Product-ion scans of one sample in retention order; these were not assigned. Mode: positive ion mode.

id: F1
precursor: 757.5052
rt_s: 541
# ProductMz, height
81.037, 23
99.085, 28
108.091, 24
115.081, 51
117.060, 38
117.096, 160
157.105, 38
157.127, 83
175.137, 136
186.129, 71
215.149, 25
233.178, 51
313.204, 38
331.212, 46
371.242, 34
389.254, 83
390.253, 22
409.265, 34
438.290, 40
438.794, 25
447.293, 96
467.310, 32
496.333, 49
503.318, 29
505.336, 84
525.356, 39
554.377, 23
563.371, 66
583.395, 28
621.413, 52
679.442, 35
737.500, 85
754.499, 27
754.749, 21
755.003, 22
757.502, 1000

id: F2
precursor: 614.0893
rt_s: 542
# ProductMz, height
87.050, 354
89.065, 204
99.087, 311
115.079, 255
117.096, 671
133.091, 289
166.096, 161
175.137, 632
177.116, 300
223.068, 304
233.178, 372
267.004, 152
285.013, 252
331.209, 249
349.187, 244
355.074, 662
356.075, 172
357.065, 159
359.030, 182
371.242, 234
389.255, 493
407.226, 203
447.294, 651
448.301, 170
476.299, 155
491.319, 182
505.332, 436
523.309, 208
545.372, 165
563.377, 282
581.351, 161
593.382, 153
611.391, 1000
611.889, 667
612.396, 280

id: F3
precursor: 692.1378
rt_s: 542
# ProductMz, height
87.050, 370
89.066, 296
99.086, 307
108.093, 240
115.081, 491
117.096, 1000
133.090, 704
151.090, 229
157.127, 551
175.137, 903
177.117, 361
233.176, 281
389.249, 438
391.239, 224
393.209, 275
396.241, 216
447.290, 555
449.273, 214
461.290, 229
463.290, 252
505.329, 452
535.348, 244
551.344, 206
563.374, 361
579.370, 221
581.358, 211
609.388, 221
621.413, 312
623.398, 276
634.093, 225
639.390, 249
667.421, 246
679.460, 288
688.779, 344
689.127, 253
689.455, 260

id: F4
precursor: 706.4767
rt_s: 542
# ProductMz, height
87.049, 303
89.065, 374
99.086, 677
115.081, 250
117.095, 1000
133.091, 763
157.128, 421
166.095, 335
175.138, 609
177.118, 507
191.136, 205
205.152, 233
221.141, 217
233.184, 291
255.159, 239
349.184, 248
389.251, 230
393.210, 271
437.243, 211
477.279, 244
505.336, 291
549.348, 233
556.353, 224
579.377, 216
609.385, 283
623.400, 263
637.415, 202
648.769, 292
649.101, 311
653.409, 225
697.446, 225
703.123, 207
703.456, 219
703.786, 245
704.458, 211
706.470, 674

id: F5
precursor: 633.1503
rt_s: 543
# ProductMz, height
87.048, 57
117.096, 62
133.091, 49
175.137, 143
177.115, 38
223.067, 111
224.069, 76
225.054, 69
226.056, 50
227.045, 36
233.180, 43
285.012, 45
286.012, 48
287.008, 70
299.062, 97
300.068, 54
301.063, 95
355.071, 148
356.076, 172
357.071, 311
358.068, 85
359.070, 34
360.026, 46
372.107, 49
373.101, 69
431.089, 53
438.290, 36
447.297, 36
505.331, 44
630.003, 47
630.083, 1000
630.415, 965
630.750, 792
631.083, 342
631.422, 107
633.151, 724

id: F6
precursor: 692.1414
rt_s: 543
# ProductMz, height
81.038, 156
87.051, 212
89.066, 367
99.086, 370
115.080, 532
117.097, 1000
133.089, 333
157.126, 220
175.138, 593
177.117, 395
233.182, 421
313.205, 151
331.211, 247
349.186, 166
389.250, 359
391.233, 174
405.240, 157
418.256, 171
419.258, 191
447.296, 411
465.270, 187
477.300, 213
505.332, 396
563.375, 259
565.357, 183
579.373, 204
621.423, 253
623.399, 163
651.436, 198
667.421, 250
679.462, 188
681.444, 203
683.422, 168
688.772, 166
689.113, 184

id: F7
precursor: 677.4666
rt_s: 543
# ProductMz, height
89.065, 412
99.086, 897
115.079, 372
117.096, 847
133.092, 623
157.127, 394
173.102, 339
175.138, 1000
177.117, 534
233.178, 490
349.187, 460
371.243, 418
377.219, 351
389.253, 341
391.232, 317
405.246, 408
447.289, 364
449.278, 472
463.287, 307
493.298, 299
521.333, 420
563.371, 309
609.386, 351
621.410, 311
623.398, 281
651.433, 365
653.407, 351
667.424, 408
674.106, 755
674.442, 811
674.774, 347

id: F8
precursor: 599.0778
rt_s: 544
# ProductMz, height
87.050, 217
117.096, 1000
133.091, 441
157.105, 223
157.124, 353
173.101, 424
175.137, 531
186.127, 272
233.177, 396
291.218, 223
305.156, 215
313.198, 359
331.212, 430
363.201, 229
371.236, 225
380.253, 219
389.252, 697
390.258, 332
396.243, 275
419.265, 213
425.264, 438
447.292, 817
454.285, 377
454.796, 269
479.282, 213
483.298, 279
505.338, 639
563.376, 723
595.367, 639
596.058, 309
596.392, 279

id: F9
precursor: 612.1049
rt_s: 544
# ProductMz, height
81.035, 214
91.064, 222
115.079, 203
117.096, 616
118.101, 203
133.090, 277
157.127, 327
175.137, 723
177.116, 298
223.066, 238
233.180, 356
285.017, 303
313.197, 352
331.212, 225
349.186, 394
355.072, 516
371.239, 244
389.254, 1000
407.225, 189
418.257, 191
447.288, 562
465.273, 216
505.335, 636
506.343, 233
563.377, 545
564.369, 206
581.353, 327
603.403, 209
610.064, 766
610.397, 820

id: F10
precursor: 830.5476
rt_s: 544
# ProductMz, height
87.050, 46
99.088, 33
108.091, 25
115.081, 44
117.096, 136
157.108, 71
157.127, 81
172.092, 30
175.137, 96
186.128, 56
205.111, 31
215.149, 24
233.179, 58
303.146, 23
313.202, 26
389.251, 74
419.229, 30
447.295, 68
477.278, 24
505.336, 39
535.310, 33
563.378, 62
593.353, 32
621.416, 29
651.395, 54
709.436, 40
767.482, 57
786.550, 24
825.519, 24
826.525, 27
827.564, 84
827.899, 110
828.236, 116
828.573, 76
828.908, 34
830.547, 1000

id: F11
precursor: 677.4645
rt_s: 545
# ProductMz, height
81.036, 283
87.048, 444
89.065, 731
99.086, 516
108.090, 259
115.080, 490
117.097, 947
133.089, 553
144.082, 316
157.126, 549
175.137, 1000
177.117, 460
233.179, 316
235.158, 251
305.158, 367
349.184, 300
363.202, 323
377.214, 265
389.252, 280
419.267, 299
447.289, 423
463.289, 257
477.308, 438
493.302, 291
505.330, 289
521.332, 291
523.315, 318
551.347, 259
581.355, 280
609.387, 264
623.399, 361
667.432, 248
674.441, 613

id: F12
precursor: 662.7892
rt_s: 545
# ProductMz, height
81.035, 403
89.065, 337
99.086, 354
115.080, 440
117.096, 1000
133.090, 820
157.128, 551
175.138, 880
177.117, 676
233.179, 326
381.237, 315
389.251, 466
391.236, 391
405.253, 302
419.264, 597
447.295, 521
477.312, 302
505.337, 489
563.376, 545
579.378, 358
609.381, 494
625.344, 302
637.407, 361
651.431, 382
653.404, 309
659.433, 753
659.695, 348
659.767, 629
659.945, 386
660.108, 425

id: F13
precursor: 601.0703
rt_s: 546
# ProductMz, height
81.035, 46
87.049, 54
99.087, 103
117.096, 238
157.127, 45
175.137, 99
233.180, 48
305.163, 63
313.204, 53
331.218, 65
332.214, 41
351.229, 49
367.218, 54
371.244, 61
389.254, 159
409.274, 43
421.244, 65
425.261, 98
425.769, 51
447.296, 199
448.298, 52
454.286, 52
483.307, 49
505.336, 163
506.342, 75
512.331, 51
541.351, 55
561.356, 45
563.376, 114
564.385, 67
595.364, 91
601.066, 1000

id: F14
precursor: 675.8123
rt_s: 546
# ProductMz, height
87.049, 292
89.064, 315
99.085, 322
115.080, 389
117.096, 906
133.091, 1000
144.081, 442
157.129, 533
175.137, 890
177.118, 514
233.177, 256
363.193, 255
371.246, 260
389.252, 476
393.212, 265
405.251, 234
447.289, 410
505.325, 253
519.329, 241
521.329, 317
549.365, 246
565.360, 454
609.388, 270
623.395, 293
655.395, 250
672.408, 251
673.438, 424
673.762, 427
673.968, 271

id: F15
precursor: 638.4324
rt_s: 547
# ProductMz, height
87.051, 750
99.087, 177
115.082, 353
117.096, 1000
157.128, 310
175.138, 313
203.131, 239
233.176, 196
313.205, 218
363.169, 195
380.249, 190
389.253, 324
421.206, 185
425.260, 163
447.293, 306
479.252, 164
483.291, 243
505.332, 335
525.352, 177
563.376, 187
595.327, 159
617.407, 255
621.427, 194
635.088, 849
635.150, 205
635.419, 669
635.734, 244
636.094, 171

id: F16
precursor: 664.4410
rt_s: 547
# ProductMz, height
99.084, 57
115.080, 47
117.096, 134
133.091, 156
157.126, 45
175.136, 124
177.119, 56
197.121, 43
233.178, 50
359.223, 42
377.216, 46
389.250, 76
391.238, 39
396.248, 40
419.265, 41
435.258, 37
447.284, 42
449.275, 43
490.312, 39
505.332, 79
521.329, 72
534.337, 44
549.352, 43
563.378, 60
579.369, 48
593.390, 47
609.739, 37
611.357, 38
621.414, 63
622.424, 37
661.752, 58
664.437, 1000

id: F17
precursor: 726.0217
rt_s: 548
# ProductMz, height
87.050, 175
99.085, 370
108.090, 143
115.080, 261
117.095, 1000
133.089, 119
137.111, 118
157.111, 238
157.126, 429
175.137, 921
177.120, 156
186.129, 370
215.149, 155
233.178, 438
234.180, 122
255.157, 107
313.199, 143
331.207, 208
371.240, 172
389.252, 736
390.255, 184
447.293, 741
448.301, 293
505.335, 624
506.339, 210
561.361, 106
563.378, 526
564.383, 195
621.421, 417
622.416, 179
679.458, 329
680.468, 125
722.480, 143
722.803, 224
723.140, 293
723.477, 214

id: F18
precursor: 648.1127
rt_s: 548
# ProductMz, height
87.050, 225
89.067, 211
108.092, 166
115.080, 214
117.096, 1000
133.090, 403
151.091, 176
157.126, 328
175.137, 436
177.115, 260
233.179, 407
389.255, 395
391.234, 226
393.212, 164
419.260, 218
421.241, 181
433.277, 201
435.259, 239
447.294, 389
449.274, 212
463.290, 166
493.301, 210
505.337, 177
563.372, 273
579.369, 165
609.377, 244
621.421, 279
637.409, 201
639.401, 170
644.756, 246

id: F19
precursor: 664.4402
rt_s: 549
# ProductMz, height
81.038, 51
89.066, 67
99.086, 63
115.080, 70
117.096, 130
133.091, 71
144.081, 107
157.125, 48
175.137, 87
177.117, 51
188.107, 43
215.150, 46
233.177, 56
313.202, 45
331.214, 36
349.186, 39
389.250, 113
433.280, 51
437.235, 63
447.295, 128
448.292, 43
462.286, 50
463.280, 46
491.311, 55
505.335, 91
549.346, 61
553.321, 44
563.377, 87
579.370, 43
607.393, 44
611.358, 39
621.420, 67
662.407, 44
664.440, 1000

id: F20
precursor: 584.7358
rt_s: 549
# ProductMz, height
89.064, 324
99.087, 486
115.081, 708
117.096, 647
175.136, 698
261.136, 270
299.141, 692
331.211, 330
377.222, 327
389.253, 1000
390.262, 327
432.267, 308
433.285, 260
435.256, 428
445.283, 251
447.295, 647
505.336, 457
563.378, 244
581.377, 543
582.367, 762
582.871, 736

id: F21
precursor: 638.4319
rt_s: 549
# ProductMz, height
87.050, 187
89.064, 52
99.084, 96
115.081, 70
117.096, 260
133.089, 54
144.081, 44
157.127, 70
175.137, 119
233.178, 91
255.159, 46
331.209, 53
363.165, 50
371.241, 46
389.254, 124
447.266, 42
447.293, 57
505.335, 103
506.334, 44
525.352, 53
563.383, 80
565.355, 46
609.386, 53
617.403, 53
621.415, 74
634.754, 173
635.089, 1000
635.423, 689
635.757, 289
636.077, 68
638.438, 49

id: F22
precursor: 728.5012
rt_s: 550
# ProductMz, height
81.038, 14
89.065, 14
99.086, 28
115.080, 14
117.096, 88
133.091, 27
144.085, 9
157.107, 27
157.125, 26
175.137, 64
177.119, 13
186.129, 34
215.152, 12
233.180, 43
291.217, 12
313.202, 21
331.213, 30
371.241, 19
389.253, 78
390.258, 14
429.285, 13
445.282, 13
447.296, 86
448.300, 24
503.320, 15
505.336, 83
506.345, 23
561.362, 16
563.378, 59
564.378, 18
621.421, 57
622.426, 20
679.465, 49
680.466, 20
726.802, 10
728.500, 1000

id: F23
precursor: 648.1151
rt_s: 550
# ProductMz, height
87.050, 310
89.065, 216
99.085, 241
115.080, 340
117.096, 1000
133.091, 734
157.130, 267
166.094, 343
175.138, 702
197.118, 258
233.181, 402
313.203, 252
331.211, 205
389.253, 510
393.221, 197
447.297, 479
451.254, 199
505.337, 556
506.343, 197
509.298, 292
523.323, 204
563.379, 437
565.360, 197
567.341, 376
607.409, 260
621.417, 433
625.382, 230
644.755, 297
645.095, 318

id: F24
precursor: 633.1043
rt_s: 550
# ProductMz, height
87.050, 331
89.066, 497
99.086, 374
115.081, 373
117.096, 1000
133.091, 572
151.089, 222
157.129, 420
175.137, 589
233.179, 338
313.202, 284
389.256, 292
405.248, 235
410.256, 242
419.264, 289
438.290, 334
447.290, 433
449.276, 302
477.306, 304
505.335, 397
521.335, 365
549.360, 258
551.339, 226
563.380, 384
565.364, 284
621.421, 244
630.081, 534
630.415, 308
630.746, 382

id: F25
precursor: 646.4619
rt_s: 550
# ProductMz, height
87.050, 352
89.067, 342
99.087, 308
115.082, 283
117.095, 828
133.091, 595
144.082, 256
157.107, 264
157.126, 257
175.138, 625
177.116, 302
188.108, 220
233.178, 259
331.213, 228
382.228, 232
389.252, 480
393.211, 384
440.268, 261
447.295, 595
505.337, 1000
509.297, 272
527.331, 254
563.380, 612
564.382, 242
621.419, 446
625.377, 410
639.397, 242
643.402, 291
643.665, 246
643.924, 224
644.087, 389
644.424, 504
644.753, 384

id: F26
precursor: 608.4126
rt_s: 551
# ProductMz, height
87.051, 374
89.065, 184
103.045, 587
115.081, 409
117.094, 683
133.093, 215
157.126, 292
175.139, 438
186.131, 223
233.179, 323
313.202, 251
331.218, 350
333.150, 245
380.250, 274
389.256, 747
390.255, 196
391.195, 190
410.243, 204
439.258, 204
439.770, 180
445.286, 254
447.295, 828
449.270, 239
505.337, 411
526.312, 186
561.367, 203
563.374, 515
579.383, 188
586.068, 196
605.396, 1000
605.738, 971
606.073, 761
606.408, 260

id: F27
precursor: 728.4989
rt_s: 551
# ProductMz, height
87.050, 26
89.066, 15
99.086, 25
115.080, 22
117.096, 80
133.091, 31
157.108, 28
157.126, 33
175.138, 46
186.128, 37
215.149, 15
233.177, 30
255.162, 13
291.219, 13
313.201, 33
331.211, 28
371.242, 17
389.252, 86
390.254, 14
445.277, 16
447.294, 84
448.298, 27
449.280, 12
503.322, 18
505.336, 60
506.336, 19
563.377, 65
564.382, 12
619.406, 16
621.419, 48
622.423, 28
668.450, 12
679.460, 48
680.457, 21
695.466, 14
728.499, 1000

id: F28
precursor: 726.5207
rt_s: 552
# ProductMz, height
87.050, 268
89.066, 172
99.086, 457
115.081, 351
117.096, 1000
133.090, 298
144.081, 138
157.107, 275
157.127, 375
175.137, 840
177.116, 197
186.129, 257
215.167, 144
233.178, 461
313.201, 313
331.212, 392
371.243, 172
389.254, 760
390.252, 169
418.258, 166
447.295, 747
505.337, 656
506.338, 253
507.314, 125
563.378, 619
564.381, 187
621.417, 490
637.420, 122
679.461, 431
697.436, 147
723.136, 133

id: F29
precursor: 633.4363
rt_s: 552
# ProductMz, height
87.049, 374
89.065, 276
99.087, 286
115.080, 238
117.096, 1000
133.091, 601
157.108, 382
157.125, 344
175.136, 604
186.128, 278
233.178, 296
255.161, 238
313.199, 322
331.204, 354
349.186, 418
389.251, 589
405.249, 252
407.229, 336
433.276, 346
447.291, 729
505.330, 646
523.311, 256
535.348, 248
563.374, 540
581.352, 322
607.403, 354
621.416, 540
622.418, 251
630.415, 255
631.403, 343

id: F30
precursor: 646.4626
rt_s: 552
# ProductMz, height
89.066, 167
99.086, 189
108.090, 159
117.096, 742
133.091, 240
157.109, 171
157.127, 201
175.137, 449
177.117, 166
233.179, 154
313.202, 228
389.252, 541
393.210, 289
429.281, 156
445.286, 228
447.293, 670
451.253, 230
469.292, 285
498.311, 173
505.338, 451
509.291, 184
556.352, 167
563.376, 387
567.335, 149
620.416, 181
621.417, 469
622.430, 159
625.375, 214
643.383, 178
643.423, 187
644.084, 757
644.421, 1000
644.753, 429

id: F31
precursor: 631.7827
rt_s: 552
# ProductMz, height
87.052, 266
89.064, 280
99.086, 305
115.080, 261
117.095, 910
133.091, 298
157.127, 272
175.137, 663
233.178, 321
244.173, 217
313.205, 311
331.208, 412
349.184, 407
371.242, 208
389.250, 853
407.229, 448
418.258, 240
433.279, 288
447.290, 1000
448.297, 306
476.300, 211
487.327, 245
491.321, 255
505.333, 876
561.358, 208
563.379, 646
607.410, 224
621.417, 395
629.411, 534
629.744, 548
630.088, 547

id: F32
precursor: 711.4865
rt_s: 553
# ProductMz, height
87.049, 283
89.064, 383
99.086, 342
108.092, 200
115.081, 443
117.097, 791
133.089, 1000
151.090, 224
157.128, 426
175.137, 606
177.116, 404
233.177, 384
396.242, 231
403.245, 191
418.257, 200
447.294, 267
477.299, 234
493.300, 271
507.316, 184
521.330, 239
535.347, 219
609.382, 202
623.401, 241
639.388, 213
653.423, 210
669.405, 190
681.436, 301
708.129, 364
708.464, 438
708.802, 252
709.469, 332

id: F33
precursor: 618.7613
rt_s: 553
# ProductMz, height
87.049, 452
115.080, 392
117.096, 1000
133.090, 641
144.083, 261
157.126, 258
175.138, 627
177.116, 427
233.175, 378
305.158, 353
342.226, 248
347.205, 253
389.252, 655
396.243, 241
405.241, 243
419.268, 253
421.247, 397
447.299, 696
448.291, 294
477.305, 272
479.285, 333
483.305, 286
491.323, 245
505.338, 438
512.328, 274
537.323, 258
563.374, 410
595.369, 342
615.412, 251

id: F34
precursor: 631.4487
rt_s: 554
# ProductMz, height
99.084, 296
108.092, 212
115.080, 295
117.096, 913
133.090, 427
157.106, 228
157.127, 433
175.138, 474
177.119, 213
233.177, 455
313.200, 367
331.208, 480
349.186, 624
371.245, 222
380.245, 222
389.251, 853
407.227, 367
418.253, 308
433.283, 267
447.292, 1000
447.779, 272
448.297, 262
465.267, 234
505.333, 890
506.335, 346
523.305, 217
563.372, 737
581.348, 395
605.740, 230
621.418, 725
622.417, 349
629.414, 773
629.744, 772

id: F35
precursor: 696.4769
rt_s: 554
# ProductMz, height
87.051, 458
89.064, 309
99.086, 659
115.080, 503
117.096, 1000
133.091, 546
144.081, 334
151.090, 388
157.126, 457
175.137, 897
177.116, 433
186.127, 231
233.179, 308
313.200, 247
349.185, 340
405.250, 295
425.271, 265
447.295, 333
449.269, 236
463.291, 288
535.343, 249
537.326, 227
595.372, 334
623.394, 309
625.380, 284
637.410, 234
651.423, 239
653.408, 230
679.457, 250
693.109, 320
693.448, 681
693.790, 388
694.126, 303
694.456, 228
696.469, 519

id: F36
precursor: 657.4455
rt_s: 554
# ProductMz, height
87.050, 656
99.085, 354
103.044, 228
108.091, 237
115.081, 604
117.095, 1000
133.091, 537
157.127, 423
175.138, 918
191.135, 240
233.180, 235
313.197, 344
389.250, 512
404.243, 349
419.256, 230
424.263, 230
433.253, 349
437.231, 242
447.295, 579
462.278, 242
495.280, 237
505.335, 619
535.322, 228
563.336, 281
563.377, 228
579.383, 242
593.365, 253
634.748, 721
635.084, 563
635.420, 835
654.081, 242
654.422, 700
654.760, 407
655.446, 281

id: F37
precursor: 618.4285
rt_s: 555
# ProductMz, height
87.050, 223
89.065, 231
99.085, 496
115.083, 289
117.096, 1000
133.091, 238
144.083, 206
157.125, 256
175.138, 728
177.117, 343
313.204, 283
331.207, 270
363.204, 238
389.250, 616
390.256, 281
421.244, 234
425.261, 217
433.273, 229
447.291, 795
454.288, 233
479.285, 270
483.311, 207
505.335, 682
537.323, 338
541.341, 214
561.358, 237
563.374, 410
595.368, 702
596.371, 224
615.076, 275
615.408, 236
615.739, 242

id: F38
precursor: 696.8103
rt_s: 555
# ProductMz, height
89.065, 568
99.085, 366
115.080, 526
117.096, 1000
133.090, 550
151.091, 432
157.127, 264
175.137, 977
177.116, 704
233.180, 486
349.185, 291
389.247, 270
391.228, 259
407.223, 244
435.258, 257
447.286, 230
463.293, 324
490.306, 227
491.317, 298
563.378, 344
609.389, 243
621.409, 247
623.398, 280
651.426, 310
653.415, 333
667.421, 259
681.439, 234
693.457, 366
693.792, 391

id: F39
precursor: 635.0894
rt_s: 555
# ProductMz, height
87.049, 61
117.096, 233
133.090, 72
157.108, 70
157.128, 61
175.136, 108
233.177, 55
331.212, 82
349.185, 77
389.251, 183
407.227, 85
409.263, 45
418.254, 67
447.294, 173
447.778, 48
476.302, 42
505.337, 145
523.308, 55
534.336, 53
563.369, 153
581.351, 58
621.418, 103
632.419, 97
632.932, 93
633.152, 53
633.432, 58
635.088, 1000

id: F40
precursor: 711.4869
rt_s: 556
# ProductMz, height
87.049, 376
89.066, 365
99.084, 312
108.091, 164
115.079, 320
117.095, 1000
133.090, 696
157.126, 426
175.137, 794
177.116, 435
186.128, 191
233.178, 223
371.240, 202
389.253, 288
393.209, 182
419.248, 169
433.273, 173
447.300, 327
449.287, 182
505.330, 271
525.290, 164
563.382, 209
583.332, 199
593.380, 197
597.349, 192
621.425, 279
622.404, 169
651.434, 169
679.454, 172
681.442, 200
699.427, 173
707.796, 329
708.128, 603
708.457, 413
708.800, 218
709.464, 302

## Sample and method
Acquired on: impact
Study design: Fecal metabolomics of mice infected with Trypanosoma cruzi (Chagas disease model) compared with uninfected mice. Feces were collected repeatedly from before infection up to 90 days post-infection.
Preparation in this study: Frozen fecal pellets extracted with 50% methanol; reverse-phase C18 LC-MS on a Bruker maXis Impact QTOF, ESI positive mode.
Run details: run type: pooled QC; method: LC-MS C18 positive ESI, maXis Impact
